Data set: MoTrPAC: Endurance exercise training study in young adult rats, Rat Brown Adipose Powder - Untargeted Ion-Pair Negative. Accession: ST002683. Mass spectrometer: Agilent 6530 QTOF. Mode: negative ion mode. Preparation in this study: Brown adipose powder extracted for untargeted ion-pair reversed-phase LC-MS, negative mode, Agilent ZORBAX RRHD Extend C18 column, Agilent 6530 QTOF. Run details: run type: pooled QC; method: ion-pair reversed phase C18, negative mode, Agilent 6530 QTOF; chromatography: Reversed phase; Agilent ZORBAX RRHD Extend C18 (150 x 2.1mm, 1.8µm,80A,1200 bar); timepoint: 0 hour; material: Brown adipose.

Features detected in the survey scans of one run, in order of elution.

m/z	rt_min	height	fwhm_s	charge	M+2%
409.000	7.55	3.6e3	10	-	-
327.001	7.55	3.4e3	11	-	-
450.992	7.55	2.7e3	14	-	-
532.993	7.55	2.5e3	14	-	-
425.034	7.55	2.2e3	22	-	-
478.986	7.55	1.9e3	18	-	-
423.995	7.55	1.8e3	6	-	-
452.993	7.55	1.7e3	11	-	-
514.962	7.55	1.7e3	12	-	-
435.087	7.56	4.0e3	7	-	-
490.996	7.56	3.3e3	12	-	-
333.017	7.56	2.5e3	11	-	-
236.948	7.56	1.9e3	10	-	-
432.114	7.58	3.6e3	9	-	-
572.991	7.58	2.6e3	14	-	-
78.960	7.58	2.5e3	17	-	-
497.003	7.60	2.2e3	15	-	-
374.993	7.61	7.0e3	53	-	-
434.953	7.61	3.6e3	16	-	-
518.951	7.61	2.9e3	14	-	-
424.000	7.61	2.6e3	14	-	-
519.935	7.61	2.4e3	37	-	-
484.983	7.61	2.2e3	5	-	-
494.931	7.61	2.0e3	14	-	-
215.922	7.63	3.1e3	16	-	-
538.998	7.63	3.0e3	13	-	-
408.985	7.63	2.5e3	10	-	-
392.140	7.63	2.2e3	19	-	-
415.001	7.63	1.8e3	9	-	-
440.969	7.65	5.0e3	15	-	-
390.144	7.65	4.7e3	17	-	-
223.020	7.65	4.4e3	17	-	-
490.987	7.65	3.2e3	8	-	-
662.988	7.65	2.8e3	15	-	-
472.148	7.65	2.5e3	14	-	-
382.989	7.65	2.5e3	23	-	-
638.969	7.65	1.7e3	18	-	-
425.973	7.66	5.4e3	19	-	-
507.976	7.66	4.4e3	18	-	-
604.974	7.66	3.2e3	26	-	-
464.993	7.66	3.1e3	24	-	-
429.015	7.66	2.8e3	36	-	-
600.956	7.66	2.7e3	11	-	-
589.979	7.66	2.6e3	18	-	-
558.961	7.66	2.3e3	30	-	-
640.953	7.66	2.1e3	20	-	-
460.190	7.66	2.0e3	14	-	-
551.032	7.66	1.8e3	14	-	-
620.997	7.66	1.8e3	27	-	-
318.980	7.68	2.8e3	11	-	-
185.044	7.68	2.6e3	17	-	-
476.961	7.68	2.3e3	16	-	-
499.984	7.68	2.2e3	16	-	-
631.967	7.68	2.2e3	7	-	-
467.007	7.68	2.1e3	6	-	-
188.018	7.68	2.0e3	19	-	-
525.949	7.68	1.9e3	15	-	-
220.995	7.68	1.8e3	23	-	-
283.265	7.68	1.8e3	57	-	-
587.004	7.70	7.7e3	14	1	-
469.030	7.70	5.4e3	15	-	-
454.174	7.70	4.8e3	17	1	-
482.985	7.70	4.8e3	44	-	-
540.974	7.70	3.9e3	16	-	-
378.188	7.70	3.7e3	12	-	-
680.961	7.70	2.5e3	15	-	-
399.984	7.70	2.3e3	30	-	-
510.948	7.70	2.2e3	16	-	-
436.948	7.70	2.2e3	12	-	-
704.978	7.70	2.1e3	28	-	-
710.995	7.70	2.1e3	13	-	-
574.963	7.70	2.0e3	12	1	-
261.030	7.70	2.0e3	20	-	-
116.972	7.70	1.9e3	11	-	-
722.949	7.70	1.8e3	8	-	-
296.185	7.71	6.8e3	15	-	-
580.986	7.71	5.9e3	18	1	-
100.934	7.71	5.3e3	27	-	-
115.921	7.71	5.3e3	52	-	-
372.171	7.71	5.3e3	16	1	-
622.975	7.71	3.5e3	14	-	-
545.015	7.71	3.4e3	17	-	-
299.159	7.71	3.3e3	16	-	-
536.177	7.71	2.8e3	13	-	-
458.973	7.71	2.0e3	11	-	-
310.203	7.71	2.0e3	22	-	-
554.148	7.71	1.8e3	14	-	-
179.964	7.71	1.8e3	14	-	-
578.165	7.71	1.8e3	11	-	-
277.029	7.71	1.8e3	6	-	-
347.012	7.73	5.1e3	13	-	-
511.017	7.73	3.9e3	28	-	-
562.987	7.73	3.9e3	20	-	-
546.991	7.73	3.2e3	14	-	-
215.185	7.73	3.1e3	15	-	-
475.122	7.73	2.7e3	17	-	-
669.006	7.73	2.3e3	15	-	-
277.181	7.73	2.2e3	14	-	-
428.944	7.73	1.7e3	15	-	-
343.971	7.75	3.8e3	18	-	-
628.993	7.75	3.0e3	15	-	-
343.033	7.75	3.0e3	20	-	-
457.149	7.75	2.5e3	14	-	-
472.003	7.75	2.2e3	14	-	-
606.971	7.75	1.8e3	6	-	-
383.985	7.76	5.0e3	22	-	-
301.981	7.76	4.0e3	29	-	-
390.001	7.76	3.4e3	19	-	-
375.146	7.76	2.3e3	21	-	-
583.962	7.76	1.9e3	19	-	-
465.987	7.78	3.2e3	18	-	-
319.954	7.78	2.7e3	10	-	-
669.046	7.90	5.5e3	6	1	-
422.953	7.90	3.8e3	7	-	-
429.988	7.90	3.7e3	6	1	-
405.031	7.90	3.6e3	7	-	-
754.022	7.90	3.4e3	6	1	-
420.998	7.90	3.4e3	8	-	-
486.965	7.90	2.9e3	8	-	-
577.960	7.90	2.5e3	8	1	-
423.971	7.90	2.3e3	5	-	-
502.997	7.90	2.0e3	7	-	-
492.984	7.91	5.4e3	8	1	-
427.013	7.91	3.7e3	5	-	-
337.044	7.91	3.5e3	6	-	-
993.081	7.91	1.8e3	5	-	-
571.944	7.91	1.7e3	9	-	-
222.952	7.96	3.7e3	48	-	-
393.118	7.96	1.8e3	36	-	-
243.899	8.00	2.9e3	42	-	-
671.076	8.00	2.4e3	7	-	-
161.914	8.01	3.6e3	33	-	-
240.925	8.01	1.7e3	26	-	-
710.099	8.03	6.2e3	5	1	-
447.028	8.03	5.1e3	7	1	-
432.018	8.03	4.7e3	8	1	-
695.087	8.03	4.5e3	5	-	-
410.037	8.03	2.5e3	6	-	-
725.108	8.05	2.8e3	7	-	-
384.031	8.05	1.8e3	7	-	-
525.988	8.06	1.7e3	6	-	-
650.815	8.21	2.1e3	26	-	-
571.854	8.23	2.1e3	32	-	-
565.837	8.23	2.0e3	27	-	-
486.876	8.40	2.0e3	25	-	-
316.921	8.40	1.9e3	17	-	-
358.198	8.41	2.9e3	13	-	-
401.899	8.41	2.7e3	17	-	-
231.943	8.41	2.4e3	20	-	-
735.793	8.41	1.9e3	26	-	-
480.859	8.41	1.9e3	23	-	-
225.927	8.45	6.1e3	37	-	-
885.057	8.53	5.8e3	7	1	-
1169.123	8.53	3.5e3	7	1	-
1011.311	8.53	3.3e3	10	-	-
879.040	8.53	3.3e3	8	-	-
360.073	8.53	3.3e3	6	-	-
707.135	8.53	3.0e3	7	-	-
461.997	8.53	2.9e3	7	-	-
813.070	8.53	2.9e3	6	-	-
964.019	8.53	2.3e3	7	1	19
529.003	8.53	2.3e3	10	-	-
837.009	8.53	1.9e3	7	1	-
794.061	8.55	7.7e3	7	1	-
565.167	8.55	5.8e3	5	1	-
303.082	8.55	5.4e3	6	1	-
1078.132	8.55	5.1e3	6	1	19
444.027	8.55	5.1e3	8	-	-
1055.202	8.55	5.0e3	6	1	-
510.062	8.55	4.9e3	7	-	-
504.045	8.55	4.9e3	6	1	-
450.041	8.55	4.1e3	6	1	-
368.038	8.55	4.0e3	7	1	-
1077.181	8.55	3.3e3	6	-	-
793.044	8.55	3.3e3	6	-	-
1163.104	8.55	3.3e3	6	1	20
816.041	8.55	3.1e3	5	-	-
791.085	8.55	3.0e3	6	1	-
530.960	8.55	2.8e3	9	1	-
730.120	8.55	2.7e3	6	-	-
526.028	8.55	2.6e3	8	-	-
443.987	8.55	2.2e3	6	-	-
535.018	8.55	2.2e3	7	-	-
587.150	8.55	2.1e3	5	-	-
453.017	8.55	2.0e3	7	-	-
300.107	8.55	2.0e3	6	-	-
513.036	8.56	5.4e3	7	-	-
815.026	8.56	3.6e3	7	-	-
507.020	8.56	3.0e3	7	1	-
594.973	8.56	2.9e3	10	-	-
970.033	8.56	2.6e3	8	1	-
532.045	8.56	2.1e3	8	-	-
812.035	8.56	1.8e3	8	-	-
509.994	8.58	4.0e3	11	-	-
116.929	8.58	3.6e3	25	-	-
600.989	8.60	4.7e3	12	1	-
1096.288	8.60	2.0e3	10	1	-
679.950	8.60	1.9e3	13	-	-
1012.312	8.60	1.8e3	8	-	-
685.966	8.61	2.2e3	19	-	-
